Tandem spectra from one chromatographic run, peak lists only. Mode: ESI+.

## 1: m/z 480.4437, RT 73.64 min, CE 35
strong (>30%): 340.2436 391.2396 423.3695 435.7901 462.2312
medium (5-30%): 152.9406 233.1731 341.2274 378.2021 394.1904 401.0677 420.4881 445.0428 463.2444

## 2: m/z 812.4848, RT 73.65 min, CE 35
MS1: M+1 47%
strong (>30%): 234.9719 263.1567 278.9815 323.0619 366.9373 685.6335 776.4720 794.5688
medium (5-30%): 251.2848 306.9073 309.3104 481.7975 753.3566 804.0789

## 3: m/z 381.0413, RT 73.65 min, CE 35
strong (>30%): 363.3405
medium (5-30%): 279.0610 292.9758 321.1958 323.2242 362.2359
weak (<5%): 162.9301 275.0341 297.3578 305.2146 322.2143 333.3657 339.3217 345.2308

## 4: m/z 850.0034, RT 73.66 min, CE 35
strong (>30%): 383.1801 515.2076 541.1971 542.1823 549.3943 596.0746 597.0019 598.1323 599.1737 719.7325 773.7303
medium (5-30%): 663.4704 804.0670 805.3257

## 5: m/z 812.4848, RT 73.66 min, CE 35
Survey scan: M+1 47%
strong (>30%): 251.0534 252.0179 263.0815 271.1411 356.3621 454.7813 500.0081 611.4763 651.5288 666.1866 681.2548 763.8939 777.9618 795.2841

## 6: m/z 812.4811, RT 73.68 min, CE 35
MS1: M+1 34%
strong (>30%): 235.0078 251.1155 262.9905 278.9828 323.1263 366.9495 410.9456 684.7425 685.7010 704.9575
medium (5-30%): 365.3920 735.1414 765.4774 777.1535

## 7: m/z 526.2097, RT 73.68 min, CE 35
strong (>30%): 400.0657
medium (5-30%): 365.2332 399.0668 400.7469 405.2691 414.2439 418.4711 419.2136 449.0117 468.4153 482.2794 494.5072 508.4609 509.3146

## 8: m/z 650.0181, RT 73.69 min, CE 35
strong (>30%): 398.1237 524.1223
medium (5-30%): 271.1307 352.0446 397.1688 603.8395 631.4045
weak (<5%): 310.8677 376.8720 569.4057 589.3318 591.4521 603.1904 632.2250

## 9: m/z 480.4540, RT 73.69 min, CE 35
strong (>30%): 292.2159 423.1792 462.3877 463.3297
medium (5-30%): 176.9947 184.0661 249.1503 312.0925 318.2716 324.8156 336.6735 403.3393 408.2596 448.2637

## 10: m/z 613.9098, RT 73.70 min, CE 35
strong (>30%): 381.2975 385.1589 425.3894 553.3907 555.5193 567.2155 568.1794 569.4225 595.2624 596.0001 596.9959
medium (5-30%): 193.1001 367.1124 526.5220

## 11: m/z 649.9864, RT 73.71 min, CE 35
strong (>30%): 398.1403 524.0717
medium (5-30%): 271.0328 308.0398 352.1036 397.3982 603.8044 631.2244
weak (<5%): 313.3470 387.4518 475.2426 593.7790 595.9042 605.2856

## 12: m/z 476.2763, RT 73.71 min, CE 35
strong (>30%): 335.2838
weak (<5%): 272.2315 458.2617

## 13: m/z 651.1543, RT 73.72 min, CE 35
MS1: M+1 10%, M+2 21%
strong (>30%): 271.0936 519.1448 524.4584
medium (5-30%): 565.0212
weak (<5%): 397.8958 398.9960 433.1617 525.2119

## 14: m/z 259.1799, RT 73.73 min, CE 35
strong (>30%): 144.0513 160.9734 242.2002
weak (<5%): 203.0674 214.2467 228.9333 241.1349

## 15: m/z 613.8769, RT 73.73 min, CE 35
strong (>30%): 360.1678 361.1829 380.0883 383.4655 481.2819 553.3521 555.3276 595.3721 596.2488
medium (5-30%): 271.1642 293.2703 295.1230 425.2109 511.3660

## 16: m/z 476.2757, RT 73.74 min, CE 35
strong (>30%): 335.2521
medium (5-30%): 458.2831
weak (<5%): 271.2355 272.1191

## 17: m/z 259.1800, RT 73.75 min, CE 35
strong (>30%): 143.9412 160.9980 242.1612

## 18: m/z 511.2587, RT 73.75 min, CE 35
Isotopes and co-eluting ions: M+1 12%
strong (>30%): 253.1010
medium (5-30%): 259.1417 267.0344 311.1425 381.1950 397.3199 423.3210 437.5182 451.2867 454.4131 467.3407 493.2518
weak (<5%): 449.3410 453.3551

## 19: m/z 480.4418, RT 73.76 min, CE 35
strong (>30%): 184.1162 410.0293 423.2718 462.1920 463.3206
medium (5-30%): 277.9963 295.1151 335.2551 376.8548 409.3086 422.4069 431.3791 438.7091 460.3400

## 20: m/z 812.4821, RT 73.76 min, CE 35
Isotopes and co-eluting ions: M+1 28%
strong (>30%): 234.8863 251.0493 263.0562 278.7604 322.9110 325.2139 350.7578 366.7201 650.4345 705.2038 752.9804 776.7475
medium (5-30%): 307.0132 558.8995

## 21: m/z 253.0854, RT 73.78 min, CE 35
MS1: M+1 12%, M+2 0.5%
strong (>30%): 151.0884
medium (5-30%): 129.0493 225.0460 238.0776
weak (<5%): 151.9506 154.9950 167.0254 179.0283 184.9919 197.0073 251.1340

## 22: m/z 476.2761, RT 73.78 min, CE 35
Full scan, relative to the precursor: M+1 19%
strong (>30%): 335.2850
weak (<5%): 272.1328 458.2357

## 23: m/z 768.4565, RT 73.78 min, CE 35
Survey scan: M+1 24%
strong (>30%): 235.0988 251.1033 263.0466 279.0468 295.0392 322.7309 350.8969 366.8955 395.2040 410.8350 454.8491 732.3012 733.0528
medium (5-30%): 309.2195

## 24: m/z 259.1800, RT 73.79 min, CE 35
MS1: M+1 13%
strong (>30%): 143.9760 161.0504 242.1254

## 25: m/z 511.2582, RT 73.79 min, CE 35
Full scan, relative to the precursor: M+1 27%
strong (>30%): 253.1581 493.3064
medium (5-30%): 259.0655 279.1625 309.2593 365.3860 383.2687 407.2650 433.1957 437.3072 451.3137 453.3175 479.1376 492.5397

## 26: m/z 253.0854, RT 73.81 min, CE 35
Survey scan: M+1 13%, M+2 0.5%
strong (>30%): 150.9889
medium (5-30%): 129.0378 167.1297 196.9549 225.2491 238.1000
weak (<5%): 102.9765 152.0366 169.0336 239.1438

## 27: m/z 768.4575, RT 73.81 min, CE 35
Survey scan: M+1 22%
strong (>30%): 234.9981 251.2031 263.1553 278.7925 322.8521 367.1161 455.1058 732.4751
medium (5-30%): 218.9805 365.1016 498.9878 543.2372 748.1444 750.4897

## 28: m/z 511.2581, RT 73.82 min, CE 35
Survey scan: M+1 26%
strong (>30%): 253.1524 451.3007 493.3273
medium (5-30%): 259.2036 309.0494 325.3000 337.3364 348.8285 397.2650 453.2505 455.2988 465.1564 475.1529 479.0976

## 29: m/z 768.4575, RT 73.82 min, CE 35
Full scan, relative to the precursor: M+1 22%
strong (>30%): 235.0391 250.9674 254.2610 262.9950 264.1077 279.0474 280.1908 307.0036 323.0280 324.0538 367.0816 635.3103 733.4297 751.6508

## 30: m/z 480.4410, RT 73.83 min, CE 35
strong (>30%): 423.1512 436.3006 444.2890 462.2741 463.2119
medium (5-30%): 184.1230 272.1858 281.2029 346.3209 366.4336 406.3637 422.2579 437.3389 452.4111

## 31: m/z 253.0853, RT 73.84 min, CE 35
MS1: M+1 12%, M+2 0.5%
strong (>30%): 150.9436
medium (5-30%): 128.9548 225.0840 238.1417
weak (<5%): 151.9828 169.1390 179.1612 197.0449 239.0352

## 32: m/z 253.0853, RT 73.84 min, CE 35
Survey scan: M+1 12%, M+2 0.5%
strong (>30%): 150.9740 151.9182
medium (5-30%): 129.0004 129.9389 225.0124 226.0971 238.2886 239.1700
weak (<5%): 153.0203 179.0072 179.9680 185.0762 186.1145 197.2405

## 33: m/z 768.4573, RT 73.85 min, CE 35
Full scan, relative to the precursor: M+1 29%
strong (>30%): 235.1010 251.0429 263.1068 278.8846 307.0396 323.0735 367.1044 411.1389 455.0419 732.9782
medium (5-30%): 218.9713 294.8658 350.7193 731.9277

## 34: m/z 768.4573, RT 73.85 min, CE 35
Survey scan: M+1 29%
strong (>30%): 234.9930 251.0309 263.1129 264.0398 279.8163 295.0594 322.8205 323.9507 366.9556 411.3925 733.8533
medium (5-30%): 252.1311 264.8762 555.4031

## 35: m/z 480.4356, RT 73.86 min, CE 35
strong (>30%): 423.2636 462.3543 463.4136
medium (5-30%): 249.1713 252.0468 297.0932 298.1703 391.3256 392.3794 394.7838 401.0971 435.8098 444.5113 461.7056

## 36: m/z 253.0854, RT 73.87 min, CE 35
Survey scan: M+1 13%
strong (>30%): 150.9728 152.0332
medium (5-30%): 129.0309 198.1759 225.0502 238.0839 239.1247
weak (<5%): 129.9599 167.0947 179.0726 197.1418 226.1185 236.2276

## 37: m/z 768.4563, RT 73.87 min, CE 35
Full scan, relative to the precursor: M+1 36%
strong (>30%): 218.9831 234.9529 251.0853 252.0565 263.0329 263.9500 278.8441 295.2836 323.0089 338.9522 411.3326 454.9998 662.2044 751.2998

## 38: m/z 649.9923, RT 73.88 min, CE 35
strong (>30%): 271.0500 398.1000 520.0228
medium (5-30%): 311.2695 313.9797 352.0641 397.4824 417.2078 521.3127 524.0619 591.3670 613.5137 631.3885 632.5327

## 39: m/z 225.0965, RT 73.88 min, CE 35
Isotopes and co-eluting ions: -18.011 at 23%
strong (>30%): 164.9267 182.9962 183.9190 196.9434 207.0083 208.9681 210.2128
medium (5-30%): 94.9911 122.8905 141.0312 143.0392 147.0738 150.9593 207.8583

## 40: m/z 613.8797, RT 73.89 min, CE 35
strong (>30%): 553.1846 555.1501 569.3056 595.4025
medium (5-30%): 197.0594 292.2093 355.2832 367.1426 451.5409 467.3006 508.4883 539.2766 549.8088 596.1866

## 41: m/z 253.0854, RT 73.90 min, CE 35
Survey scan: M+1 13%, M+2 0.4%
strong (>30%): 150.9158 152.0345
medium (5-30%): 129.0433 225.2491 237.9663 239.1429
weak (<5%): 103.0694 129.9118 179.9887 197.1248 198.0187 226.1963 236.1501 240.1246

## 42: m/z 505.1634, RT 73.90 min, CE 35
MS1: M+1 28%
strong (>30%): 253.1074 301.2091 487.1613
medium (5-30%): 149.0704 209.0932 344.9810 423.7314 431.4587 445.2266 447.2721 461.5540 469.0689 470.5179 495.5608

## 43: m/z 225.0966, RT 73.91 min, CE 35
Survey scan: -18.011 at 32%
strong (>30%): 105.0352 122.9471 127.1239 146.8284 150.9075 165.0648 179.0335 184.0221 197.1793 207.1310 209.0872 210.1270
medium (5-30%): 149.1730 183.1067

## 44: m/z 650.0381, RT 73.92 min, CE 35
strong (>30%): 271.1609 397.8508 631.0358 632.1281
medium (5-30%): 271.9586 379.3197 421.1443 449.2272 450.0407 524.2057 547.7299 575.4243 589.4435 606.6583

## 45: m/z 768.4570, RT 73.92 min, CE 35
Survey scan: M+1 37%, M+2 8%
strong (>30%): 236.7930 278.9869 295.9088 296.9655 308.9541 413.0997 544.0216 605.0401 607.6833 662.1184 711.7877 734.1393 734.7564 752.0955

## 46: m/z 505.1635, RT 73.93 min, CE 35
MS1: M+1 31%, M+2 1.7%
strong (>30%): 253.1713 301.0933
medium (5-30%): 445.2263 454.9567 487.3005
weak (<5%): 203.2523 249.0577 281.2375 326.6934 443.3713 447.2826 459.4341 462.9928 475.8891

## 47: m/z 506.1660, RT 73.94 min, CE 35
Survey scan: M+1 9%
strong (>30%): 253.0141 254.1851 301.1006 302.1207 487.3609 488.2733
medium (5-30%): 372.4442 379.2773 426.7927 440.8932 470.9070 474.5034 489.3452 494.1129

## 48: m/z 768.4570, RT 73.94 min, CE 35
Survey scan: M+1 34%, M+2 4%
strong (>30%): 219.0944 251.1153 253.1299 265.1285 279.0245 353.1226 443.3486 498.4088 542.6266 597.3381 606.9402 734.3989 752.1874 754.2951

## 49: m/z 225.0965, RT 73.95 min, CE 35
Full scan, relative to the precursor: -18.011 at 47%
strong (>30%): 123.0838 206.9865 209.0896
medium (5-30%): 94.9441 105.0024 138.9616 147.0002 166.8874 169.0219 179.1221 184.0275 188.9217 195.2082 196.9864

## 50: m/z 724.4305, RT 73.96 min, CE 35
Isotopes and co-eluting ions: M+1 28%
strong (>30%): 207.1136 219.1223 235.0027 251.0093 263.0630 278.9891 321.1203 322.9016 351.0717 366.9769 455.0765 688.4106 689.0661 706.0872

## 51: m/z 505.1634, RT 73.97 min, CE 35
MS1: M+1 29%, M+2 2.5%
strong (>30%): 253.1138 301.0820 487.3534
medium (5-30%): 309.2378 413.3894 439.1242 445.1734 447.4450 459.4570 461.3262 469.3088 470.2461 486.3525 490.2456

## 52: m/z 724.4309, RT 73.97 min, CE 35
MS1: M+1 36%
strong (>30%): 234.8954 251.0469 263.1376 279.0547 306.9205 322.9966 364.9622 366.9910 411.0550
medium (5-30%): 219.0726 295.1399 321.3043 688.3532 706.4950

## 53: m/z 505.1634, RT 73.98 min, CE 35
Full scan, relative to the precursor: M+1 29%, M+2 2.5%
strong (>30%): 302.1447 356.1552 395.3472 488.7116
medium (5-30%): 200.9734 288.9852 301.0053 347.3471 414.8907 416.2237 426.9636 447.4484 463.9307 487.5345

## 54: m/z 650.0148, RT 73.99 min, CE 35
strong (>30%): 271.1398 335.3193 398.1944 399.1623 475.0286 519.4221 523.4976 533.5977 574.3632 589.4949 601.5305 605.1240 631.3096 632.4753

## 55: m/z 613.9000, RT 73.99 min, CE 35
strong (>30%): 369.2657 381.2620 406.9142 465.3261 469.1373 479.3516 483.3795 539.3401 554.5468 555.4293 577.8099 580.9043 595.2258 596.0374

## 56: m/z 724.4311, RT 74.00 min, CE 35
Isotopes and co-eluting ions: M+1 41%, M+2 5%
strong (>30%): 207.0932 234.9151 251.0940 263.0592 279.1107 322.9666 350.8992 366.9693 410.9785 499.0731 688.4116 689.0535
medium (5-30%): 218.9893 294.8879

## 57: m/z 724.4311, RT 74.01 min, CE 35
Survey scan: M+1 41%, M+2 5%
strong (>30%): 207.0529 234.8771 250.9659 262.9601 295.8806 306.7648 322.8539 366.9537 368.3874 411.0490 483.9622 498.9200 689.6176 707.8236

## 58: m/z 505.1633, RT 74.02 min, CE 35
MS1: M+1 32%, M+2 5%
strong (>30%): 254.0172 301.0389 302.1387 488.2716
medium (5-30%): 253.1322 284.2858 320.8044 352.2057 357.1346 373.7550 380.2491 461.4199 487.4249 497.3068

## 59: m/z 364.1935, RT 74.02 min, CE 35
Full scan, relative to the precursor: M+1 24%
strong (>30%): 121.9008 243.1875
medium (5-30%): 275.0698 346.3184
weak (<5%): 277.1480 318.2253 336.2165 347.2945

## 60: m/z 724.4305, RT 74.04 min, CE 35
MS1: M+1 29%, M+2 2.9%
strong (>30%): 219.0126 234.9016 236.0958 251.1188 262.9600 264.1006 278.8580 367.0202 688.9258
medium (5-30%): 252.2016 324.1874 368.0752 689.9799 707.5244

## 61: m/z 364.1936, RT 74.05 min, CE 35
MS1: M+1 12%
strong (>30%): 121.9714
medium (5-30%): 243.2036 275.1407 346.2341 347.0692
weak (<5%): 277.0137 336.3373 345.2604

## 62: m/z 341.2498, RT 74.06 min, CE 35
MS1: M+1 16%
strong (>30%): 325.2700
weak (<5%): 307.1778

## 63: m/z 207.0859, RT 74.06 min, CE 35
strong (>30%): 128.9168 132.9730 151.0683 189.0705
medium (5-30%): 88.9652 110.9551 145.0477 146.8995 161.0408 165.0429 176.0757 177.0491 179.0827 192.1201

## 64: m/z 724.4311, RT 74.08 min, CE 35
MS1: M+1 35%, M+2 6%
strong (>30%): 234.8532 251.0043 263.0772 278.8788 366.8887 688.9405
medium (5-30%): 206.9127 218.9732 264.0544 294.9511 323.1058 338.9925 350.8541 411.0065

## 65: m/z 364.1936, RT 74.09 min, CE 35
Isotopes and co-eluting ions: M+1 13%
strong (>30%): 121.9314 243.1158
medium (5-30%): 275.1420 346.1219
weak (<5%): 318.0771 347.0174

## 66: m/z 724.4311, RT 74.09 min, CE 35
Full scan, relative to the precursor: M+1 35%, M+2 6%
strong (>30%): 251.2236 252.1018 253.0493 263.0237 264.2326 265.0677 279.0847 352.9938 367.9731 411.2089 500.9691 568.3765 690.8217 708.4561

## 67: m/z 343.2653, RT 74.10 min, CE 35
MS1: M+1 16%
strong (>30%): 325.2043
weak (<5%): 307.3374

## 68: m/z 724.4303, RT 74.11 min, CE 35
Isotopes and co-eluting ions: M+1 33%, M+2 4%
strong (>30%): 208.2345 235.0081 235.8975 237.0899 252.0620 253.0495 263.1394 264.9440 278.7281 281.0396 322.6508 352.0011 369.0737 690.7879

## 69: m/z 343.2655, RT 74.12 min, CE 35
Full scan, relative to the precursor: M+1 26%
strong (>30%): 325.2539
weak (<5%): 307.1918

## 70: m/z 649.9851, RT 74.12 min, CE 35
strong (>30%): 271.1688 631.3077
medium (5-30%): 337.2464 392.4326 421.8804 438.3464 463.3277 473.2144 519.5151 561.2689 587.3956 604.4006 614.4494 632.1793

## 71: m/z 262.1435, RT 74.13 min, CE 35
strong (>30%): 202.0680 206.0580 247.0309
medium (5-30%): 145.8896 203.0987
weak (<5%): 160.0439 232.0826

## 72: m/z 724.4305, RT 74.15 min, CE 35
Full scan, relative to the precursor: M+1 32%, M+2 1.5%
strong (>30%): 207.0624 235.0624 236.9295 251.1467 264.1659 265.1048 279.2202 366.9661 367.9641 384.9255 411.0391 680.1013 690.0724 690.9288

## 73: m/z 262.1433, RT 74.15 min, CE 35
strong (>30%): 206.0516 247.0587
medium (5-30%): 145.9719 202.0524 203.0988 246.2437 262.1393
weak (<5%): 160.0791

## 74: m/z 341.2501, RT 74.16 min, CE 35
strong (>30%): 323.1847
weak (<5%): 121.0802 149.0472 296.3518 305.1730

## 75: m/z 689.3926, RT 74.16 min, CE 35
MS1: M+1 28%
strong (>30%): 309.1452 389.1419 434.5159 515.2714 628.4488 629.4562 643.2618 665.6465 671.6342
medium (5-30%): 395.3740 477.9882 502.9703 555.3270 613.0128

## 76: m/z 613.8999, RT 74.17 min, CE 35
strong (>30%): 353.3257 381.4616 409.2505 411.1647 435.1044 441.5289 465.4378 525.1452 553.1196 581.3223 595.1905 596.1492 596.8565 597.5555

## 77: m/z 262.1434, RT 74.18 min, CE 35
strong (>30%): 202.0545 206.0176 247.0657
medium (5-30%): 146.0296 203.1622
weak (<5%): 159.9821 188.0835

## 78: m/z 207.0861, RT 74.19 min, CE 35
strong (>30%): 128.8609 133.0592 151.0537 188.9760
medium (5-30%): 68.9920 88.9485 111.0105 145.0874 146.8584 165.0766 176.0560 177.1278 179.1074
weak (<5%): 192.0478

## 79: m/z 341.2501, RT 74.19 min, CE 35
strong (>30%): 323.2508
medium (5-30%): 247.2691
weak (<5%): 120.9289 135.0767 149.0475 161.0624 305.3027

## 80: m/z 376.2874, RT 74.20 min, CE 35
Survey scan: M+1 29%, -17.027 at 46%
strong (>30%): 341.3055 358.2314
medium (5-30%): 122.9467 130.8472 169.1084 269.0516 281.1061 302.1168 314.3146 316.1862 330.2007 335.0074 358.9950 374.7162

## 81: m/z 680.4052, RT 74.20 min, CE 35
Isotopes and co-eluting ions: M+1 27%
strong (>30%): 207.0445 235.0361 250.9959 262.9934 366.9958 644.4911
medium (5-30%): 191.1082 219.1201 279.0065 323.0612 454.7471 624.3117 645.1828 664.1530

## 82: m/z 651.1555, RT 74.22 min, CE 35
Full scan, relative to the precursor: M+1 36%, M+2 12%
strong (>30%): 271.0752 519.0612
medium (5-30%): 564.9867
weak (<5%): 433.1270 475.1661

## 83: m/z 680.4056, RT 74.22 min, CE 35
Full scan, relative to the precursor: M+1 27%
strong (>30%): 207.1262 219.0585 234.9836 251.1201 263.0455 279.0002 323.0787 338.7062 366.9838 455.0425 644.2508 644.9802
medium (5-30%): 276.7373 411.0606

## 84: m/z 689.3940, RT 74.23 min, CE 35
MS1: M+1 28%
strong (>30%): 309.1044 327.3352 341.3276 369.2012 383.3449 389.2837 417.1738 439.3748 447.3534 499.3083 615.2608 645.2562 671.1049
medium (5-30%): 363.0815

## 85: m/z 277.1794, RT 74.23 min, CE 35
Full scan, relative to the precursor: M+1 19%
strong (>30%): 235.1599 236.1471

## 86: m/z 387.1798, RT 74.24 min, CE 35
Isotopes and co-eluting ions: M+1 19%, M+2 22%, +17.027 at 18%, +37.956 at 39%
strong (>30%): 119.0303 126.9249 137.0836 255.1460 263.0641 265.0529 281.2255 369.1740
medium (5-30%): 135.1104 163.1463 312.9785 341.1986 357.1181 368.1976

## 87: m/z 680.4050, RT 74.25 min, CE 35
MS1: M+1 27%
strong (>30%): 207.1245 218.9575 235.0766 251.0327 263.0229 278.9292 323.0477 367.0563 411.1021 644.3884 645.0369
medium (5-30%): 191.0421 306.9729 454.9865

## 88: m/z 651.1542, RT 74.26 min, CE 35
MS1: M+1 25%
strong (>30%): 271.0503 519.1829
medium (5-30%): 565.0829
weak (<5%): 433.0591 475.1475 501.2325

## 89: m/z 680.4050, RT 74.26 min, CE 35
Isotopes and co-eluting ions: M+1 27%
strong (>30%): 301.0945 549.0682
medium (5-30%): 207.0244 218.9825 234.9154 251.1005 252.0143 263.1599 264.0995 278.9484 286.1209 366.8955 595.0576 645.2499

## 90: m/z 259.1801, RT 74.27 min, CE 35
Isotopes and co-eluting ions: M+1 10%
strong (>30%): 143.9846 144.9781 160.9537 162.0568 243.2239
weak (<5%): 215.2717 242.2353

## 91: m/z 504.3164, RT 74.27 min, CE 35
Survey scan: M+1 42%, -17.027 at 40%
strong (>30%): 325.2282 486.7202
medium (5-30%): 233.0864 301.0513 307.2570 370.3528 391.0512 416.3406 429.1660 453.0352 462.8867 468.7435 469.4992 487.3360

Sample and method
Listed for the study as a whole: Petroselinum crispum, blank sample
Mass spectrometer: LTQ-FT (Thermo Fisher Scientific)
Run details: organism: Petroselinum crispum; cultivar: Paramount; treatment: greenhouse grown; tissue: shoot
Title: LC-MS analysis of parsley
Repository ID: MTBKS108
